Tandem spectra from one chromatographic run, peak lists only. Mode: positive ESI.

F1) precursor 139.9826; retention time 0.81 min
79.044=0.159
80.946=0.105
82.028=0.222
84.959=0.192
95.973=0.275
97.972=0.245
98.956=0.296
98.982=0.036
113.963=0.036
115.965=0.033
116.967=0.449
121.978=0.249
139.982=1.000

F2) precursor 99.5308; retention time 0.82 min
88.027=1.000
89.997=0.731
97.028=0.821

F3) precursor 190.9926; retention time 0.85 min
79.947=0.195
84.955=0.310
87.042=0.255
105.976=0.265
112.024=0.285
113.153=0.260
123.975=0.305
125.962=0.350
125.986=0.460
126.950=0.285
126.966=0.200
130.088=0.505
139.979=0.410
144.054=0.395
144.976=0.330
144.995=0.310
148.975=0.280
149.968=0.750
154.963=0.245
165.959=0.245
166.983=0.300
167.041=0.235
167.977=1.000
168.978=0.580
169.932=0.220
169.984=0.385
173.116=0.220
190.993=0.245

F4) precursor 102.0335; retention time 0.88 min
79.017=1.000
85.026=0.403
88.023=0.418
91.028=0.530
97.030=0.963

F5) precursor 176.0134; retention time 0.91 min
85.043=0.053
97.025=0.447
106.992=1.000
125.000=0.106
126.972=0.340
130.012=0.160
150.042=0.277
157.994=0.458
158.962=0.511
159.008=0.542
164.987=0.734
167.039=0.479

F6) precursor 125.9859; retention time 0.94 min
79.018=0.878
84.959=1.000
102.953=0.189
103.104=0.133
107.091=0.844
109.029=0.733

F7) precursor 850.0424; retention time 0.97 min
236.163=0.247
236.952=0.411
254.150=0.288
319.931=0.356
442.688=0.260
447.145=0.288
451.955=0.267
461.989=0.329
522.008=0.308
543.946=0.384
546.974=0.247
574.275=0.288
581.046=0.356
600.355=0.486
625.655=0.493
635.976=0.267
654.302=0.267
675.993=0.336
687.682=0.301
693.995=0.301
695.394=0.288
765.777=0.390
771.134=0.267
807.994=0.603
809.004=0.575
834.404=0.322
843.566=0.349
850.049=1.000

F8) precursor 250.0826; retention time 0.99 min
124.964=0.205
137.132=0.447
143.110=0.341
143.994=0.409
175.052=0.311
176.055=0.295
177.065=0.326
190.068=0.326
194.939=0.258
203.075=0.303
208.075=0.394
226.936=0.439
227.005=0.265
232.076=1.000
238.958=0.462

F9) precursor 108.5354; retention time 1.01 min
77.001=0.638
79.020=0.850
87.004=1.000
90.950=0.837
97.029=0.925
99.096=0.275

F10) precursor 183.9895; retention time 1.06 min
82.024=0.169
84.960=0.141
88.931=0.157
95.051=0.185
97.967=0.856
98.965=0.144
113.959=0.188
115.975=0.154
117.978=0.163
118.942=0.270
123.047=0.138
131.974=0.185
141.959=0.564
141.976=0.357
142.956=0.110
142.975=0.147
143.929=0.194
143.953=0.185
143.994=0.310
147.078=0.172
155.140=0.176
159.969=1.000
161.823=0.166
161.968=0.129
162.004=0.210
165.002=0.147
170.053=0.119
180.019=0.154

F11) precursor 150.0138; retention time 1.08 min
89.063=0.359
105.084=0.376
106.030=0.232
121.096=0.028
122.019=0.210
127.010=0.376
127.987=0.370
130.024=0.376
132.005=1.000
133.009=0.238
150.015=0.243

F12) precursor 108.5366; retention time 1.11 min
82.998=0.565
84.959=0.412
88.026=0.553
96.008=1.000
97.954=0.659
98.015=0.706
100.015=0.306
101.070=0.200

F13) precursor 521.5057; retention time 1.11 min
196.986=0.051
241.066=0.479
272.917=0.592
303.018=0.051
341.240=0.357
343.410=0.602
358.806=0.408
360.964=0.571
364.846=0.245
375.229=0.214
385.013=0.663
395.041=0.541
395.990=0.265
419.236=0.459
422.757=0.357
438.155=0.428
447.022=0.112
484.870=0.602
495.182=0.531
498.491=1.000
499.001=0.694
500.399=0.051
507.500=0.479
507.804=0.173
509.984=0.510
515.142=0.255

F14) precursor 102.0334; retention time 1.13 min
79.016=0.543
84.959=0.086
85.032=0.141
88.022=1.000
90.018=0.177
90.990=0.081
92.033=0.026
97.027=0.601
100.032=0.355

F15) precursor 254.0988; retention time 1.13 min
95.083=0.740
133.087=0.583
134.969=0.708
142.982=0.812
168.987=0.271
172.093=0.354
173.821=0.052
173.936=0.438
182.923=0.052
183.127=0.333
195.101=0.531
199.092=0.250
211.989=0.490
213.006=0.406
213.921=0.510
213.965=0.406
220.219=0.406
221.126=0.135
233.031=0.177
234.886=0.427
236.112=0.396
236.898=0.365
236.953=0.375
239.076=0.542
239.148=0.500
239.177=0.844
246.036=0.510
254.101=1.000

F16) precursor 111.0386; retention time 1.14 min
80.003=0.400
87.003=0.469
88.002=0.539
88.021=0.669
96.008=0.426
97.026=1.000
99.012=0.852
102.126=0.478
104.850=0.304
106.034=0.365

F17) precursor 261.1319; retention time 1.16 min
121.098=0.185
143.894=0.161
152.002=0.208
158.983=0.166
169.052=0.223
176.935=0.156
182.912=0.147
184.072=0.047
204.031=0.213
207.099=0.228
210.991=0.242
220.942=0.166
221.013=0.213
221.048=0.152
221.850=0.095
222.019=0.185
232.051=0.171
239.894=0.161
261.128=1.000

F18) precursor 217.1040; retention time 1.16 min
97.997=0.304
125.033=0.348
131.972=0.311
152.969=0.037
156.103=0.319
159.968=0.481
168.138=0.452
170.978=0.333
171.996=0.407
172.944=0.252
173.004=0.355
174.114=0.207
175.932=0.511
176.934=0.407
176.962=0.326
187.934=0.504
191.009=0.274
191.180=0.289
192.956=0.452
194.937=0.370
196.063=0.459
209.049=0.393
212.965=0.230
217.102=1.000

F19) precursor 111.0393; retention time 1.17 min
79.015=0.355
87.002=0.574
88.007=0.208
88.023=1.000
91.026=0.339
96.009=0.394
97.028=0.541
97.910=0.115
98.011=0.268
98.936=0.066
99.013=0.836
99.893=0.131
100.993=0.224
101.087=0.066
105.013=0.323
106.034=0.323
107.025=0.421
109.040=0.503
111.039=0.262

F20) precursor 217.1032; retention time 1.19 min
77.037=0.394
84.958=0.174
85.103=0.303
99.078=0.368
113.986=0.277
125.986=0.381
126.981=0.297
131.974=0.303
143.996=0.303
145.957=0.342
146.003=0.239
158.082=0.368
159.093=0.323
162.007=0.252
168.938=0.361
174.960=0.342
176.932=0.323
187.980=0.316
193.001=0.335
194.940=0.458
194.963=0.226
195.943=0.239
198.949=0.174
200.019=0.303
211.951=0.200
212.953=0.232
215.135=0.348
217.105=1.000

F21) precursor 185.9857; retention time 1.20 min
85.065=0.484
98.954=0.495
107.068=0.505
109.100=0.484
113.962=0.398
116.998=0.473
119.979=0.581
121.100=0.387
125.060=0.365
125.983=0.645
137.091=0.419
139.978=0.344
141.150=0.538
143.999=0.473
144.073=0.075
158.011=0.355
158.997=0.452
161.971=0.559
162.010=0.882
163.112=1.000
168.063=0.624
168.974=0.269
171.131=0.624
181.021=0.613
181.974=0.419
184.013=0.667
185.986=0.667

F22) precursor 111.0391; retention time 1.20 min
79.018=0.659
88.023=1.000
96.870=0.326
96.984=0.225
97.028=0.565
97.135=0.152
98.016=0.370
99.014=0.790
100.013=0.109
100.034=0.486

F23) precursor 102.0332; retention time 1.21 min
79.016=1.000
84.959=0.181
88.023=0.736
89.025=0.166
97.028=0.779
100.030=0.270

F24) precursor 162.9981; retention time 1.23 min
84.959=0.730
86.942=0.055
91.053=0.092
98.983=0.331
117.988=0.264
119.968=0.368
121.973=0.436
125.988=0.540
139.983=1.000
140.987=0.411
143.995=0.294
146.101=0.215
149.975=0.687
162.997=0.607

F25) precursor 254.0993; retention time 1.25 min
85.103=0.566
99.080=0.566
102.081=0.224
103.052=1.000
107.083=0.737
130.980=0.737
153.974=0.566
164.967=0.658
172.091=0.710
184.899=0.539
191.095=0.421
194.083=0.237
199.915=0.513
213.012=0.447
214.815=0.066
215.059=0.671
217.161=0.790
219.125=0.605
230.008=0.632
237.979=0.553
239.150=0.487
250.928=0.592
251.108=0.592

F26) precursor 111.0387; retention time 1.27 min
79.018=0.399
83.100=0.182
87.002=0.364
88.023=1.000
89.025=0.344
96.011=0.242
97.027=0.338
98.017=0.263
99.011=0.894
100.009=0.252
103.012=0.131

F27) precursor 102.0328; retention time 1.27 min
79.017=0.525
84.960=0.421
88.023=1.000
91.009=0.042
97.029=0.488
97.090=0.039
99.991=0.047

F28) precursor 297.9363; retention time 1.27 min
130.083=0.389
137.133=0.496
157.101=0.327
183.098=0.363
191.054=0.336
192.930=0.044
200.917=0.487
212.913=0.345
218.915=0.611
226.898=0.283
228.912=0.301
235.901=0.327
237.897=0.097
239.239=0.407
257.248=0.734
258.982=0.230
265.774=0.044
274.914=0.434
275.260=1.000
282.160=0.372
283.210=0.442
292.925=0.327

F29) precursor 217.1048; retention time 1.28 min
88.074=0.323
125.987=0.183
133.066=0.226
133.930=0.371
141.002=0.231
158.087=0.194
159.922=0.086
173.028=0.151
175.940=0.242
176.925=0.237
176.946=0.226
182.112=0.317
186.935=0.188
194.940=0.231
201.002=0.220
202.001=0.328
206.948=0.194
212.995=0.220
213.038=0.134
217.104=1.000

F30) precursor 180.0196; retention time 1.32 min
109.065=0.423
110.008=0.333
111.966=0.463
121.971=0.415
124.989=0.496
130.867=0.130
134.056=0.325
139.962=0.293
144.991=0.390
155.987=1.000
157.944=0.195
157.973=0.854
157.994=0.488
158.978=0.423
159.980=0.521
162.011=0.203
163.002=0.431
164.989=0.415
166.988=0.374
175.982=0.382

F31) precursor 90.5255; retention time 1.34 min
79.016=1.000
79.520=0.658
88.024=0.861
88.517=0.091

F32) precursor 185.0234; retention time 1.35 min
84.959=0.568
97.968=0.258
102.969=0.478
115.939=0.342
116.973=0.290
117.981=0.348
118.944=0.252
125.985=0.619
140.966=0.290
142.966=0.348
143.939=0.258
144.001=0.419
144.960=0.348
145.022=0.445
154.065=0.271
154.970=0.245
157.121=0.232
160.975=0.329
162.009=1.000
162.996=0.484
163.939=0.342
163.962=0.316
167.106=0.323
172.989=0.323
175.076=0.458
176.027=0.252
178.994=0.232
180.017=0.232

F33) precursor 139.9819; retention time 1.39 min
79.024=0.124
81.942=0.069
82.032=0.037
98.957=0.304
99.955=0.087
102.969=0.070
115.975=0.072
116.003=0.106
116.964=0.231
119.038=0.115
120.972=0.070
121.968=0.081
125.047=0.102
126.962=0.111
128.073=0.020
131.915=0.146
139.982=1.000

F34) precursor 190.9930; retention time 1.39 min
98.956=0.167
102.059=0.235
105.962=0.145
105.979=0.161
110.010=0.161
116.964=0.177
119.052=0.248
121.973=0.187
125.987=0.341
130.086=0.270
132.986=0.141
137.094=0.196
139.982=0.633
140.985=0.232
143.994=0.177
144.965=0.145
148.983=0.151
149.964=0.399
150.967=0.219
162.008=0.158
163.040=0.141
166.981=0.527
167.978=1.000
168.976=0.180
172.985=0.151
182.042=0.167
189.124=0.199
190.992=0.206

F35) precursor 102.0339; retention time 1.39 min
79.015=0.355
88.024=1.000
91.028=0.363
97.028=0.430

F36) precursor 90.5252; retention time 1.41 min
77.999=0.365
79.018=0.417
82.021=0.452
88.023=1.000

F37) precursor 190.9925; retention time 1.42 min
84.961=0.178
87.044=0.171
91.059=0.104
116.965=0.150
119.047=0.133
121.969=0.221
122.970=0.121
130.087=0.152
139.981=0.171
144.061=0.133
144.958=0.109
145.077=0.112
149.940=0.169
149.966=0.330
150.967=0.119
151.053=0.135
154.975=0.252
157.084=0.131
162.006=0.171
166.983=0.133
167.953=0.140
167.977=1.000
168.974=0.147
169.974=0.154
173.120=0.135
178.019=0.161
180.976=0.183
183.992=0.128

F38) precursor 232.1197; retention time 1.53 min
87.042=0.383
101.983=0.235
114.963=0.617
119.083=0.070
144.004=0.383
149.933=0.356
172.096=1.000
173.125=0.496
173.937=0.191
191.010=0.478
191.959=0.374
192.026=0.270
198.003=0.383
211.055=0.574
212.983=0.383
213.968=0.435
218.896=0.122

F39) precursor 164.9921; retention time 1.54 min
84.958=0.636
98.974=0.404
102.969=0.414
111.011=0.384
118.941=1.000
122.959=0.505
136.952=0.606
141.978=0.606
142.045=0.283
142.982=0.414

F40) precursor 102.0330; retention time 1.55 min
79.016=0.317
84.962=0.250
88.023=1.000
91.890=0.201
97.031=0.303
100.037=0.196

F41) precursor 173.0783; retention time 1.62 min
84.959=0.656
92.901=0.398
99.045=0.505
109.101=0.817
113.944=0.527
114.086=0.559
117.091=0.699
126.950=0.430
131.930=0.688
132.002=0.484
133.925=0.258
141.981=0.387
150.011=0.753
150.847=0.226
151.004=0.957
151.953=0.484
155.101=0.527
162.006=0.538
165.028=0.462
167.976=0.323
173.076=1.000

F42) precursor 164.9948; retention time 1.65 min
100.025=0.384
105.072=0.607
106.024=0.438
113.965=0.393
118.046=0.393
120.978=0.589
124.087=1.000
124.962=0.348
125.067=0.536
133.059=0.500
140.950=0.509
140.983=0.500
141.983=0.589
142.975=0.527
146.937=0.357
149.077=0.339

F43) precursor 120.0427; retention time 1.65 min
79.017=0.686
84.959=0.914
88.022=1.000
97.026=0.686
98.984=0.514
102.013=0.714
102.973=0.671
106.033=0.886
109.036=0.714
111.111=0.171

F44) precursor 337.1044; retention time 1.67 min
167.883=0.320
188.958=0.412
202.946=0.203
212.899=0.301
218.911=0.294
225.902=0.229
239.214=0.327
244.893=0.190
250.057=0.386
253.211=0.366
267.885=0.405
273.903=0.274
279.964=0.301
294.994=0.242
308.081=0.327
311.388=0.418
314.911=0.248
315.951=0.229
320.285=0.222
331.761=0.248
337.102=1.000

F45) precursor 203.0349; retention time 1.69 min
97.990=1.000
101.951=0.623
103.052=0.326
105.979=0.510
130.074=0.623
136.094=0.051
139.979=0.623
140.992=0.163
142.982=0.479
143.993=0.918
144.102=0.521
158.002=0.469
159.967=0.449
162.004=0.521
163.080=0.469
180.017=0.623
180.129=0.255
180.984=0.673
185.024=0.633
185.051=0.459
185.925=0.521
187.166=0.347

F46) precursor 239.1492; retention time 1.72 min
81.068=0.456
89.058=0.563
98.999=0.670
133.084=0.359
144.984=0.543
155.974=0.359
178.192=0.068
179.023=0.388
180.017=0.281
217.082=0.495
219.859=0.223
219.962=0.311
223.064=0.330
236.054=0.427
239.149=1.000

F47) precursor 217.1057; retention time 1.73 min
113.965=0.250
123.082=0.238
125.127=0.029
143.999=0.157
146.999=0.297
151.978=0.140
158.081=0.314
165.990=0.029
173.075=0.250
174.963=0.233
176.935=0.366
177.977=0.215
180.960=0.215
186.930=0.337
188.103=0.302
190.039=0.029
190.969=0.233
192.941=0.192
193.953=0.221
194.938=0.628
195.944=0.250
197.930=0.262
200.974=0.291
205.771=0.029
212.950=0.250
213.021=0.029
217.105=1.000

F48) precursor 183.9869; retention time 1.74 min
97.970=0.496
115.980=0.102
119.961=0.133
123.080=0.180
125.031=0.148
125.991=0.164
127.094=0.215
127.978=0.219
131.974=0.293
140.971=0.133
141.002=0.164
141.958=0.875
141.981=0.113
142.976=0.191
143.997=0.121
144.030=0.145
159.967=1.000
161.189=0.148
162.004=0.230
165.090=0.184
167.011=0.195
169.001=0.234
174.060=0.184
177.981=0.207
178.997=0.199
179.974=0.117
180.017=0.172
183.984=0.172

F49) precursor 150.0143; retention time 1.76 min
90.054=0.352
110.010=0.628
116.973=0.333
122.021=0.381
132.005=0.562
150.014=1.000

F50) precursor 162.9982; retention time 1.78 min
80.953=0.041
97.991=0.167
109.104=0.156
117.042=0.139
121.972=0.391
125.982=0.143
139.981=1.000
140.980=0.173
141.978=0.119
142.999=0.208
143.996=0.170
144.991=0.245
149.979=0.170
151.992=0.190
157.989=0.095
161.007=0.034
162.996=0.150

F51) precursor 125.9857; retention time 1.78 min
84.959=0.689
99.079=0.676
100.025=1.000
102.985=0.176
115.962=0.811
125.982=0.703

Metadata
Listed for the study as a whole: Homo sapiens, environmental samples
Instrument: maXis
Preparation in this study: Skin swabs extracted; C18 reversed-phase LC-MS/MS, positive mode, maXis qTOF.
Method: C18 reversed-phase, positive mode, maXis
Material: hand wipe
Title: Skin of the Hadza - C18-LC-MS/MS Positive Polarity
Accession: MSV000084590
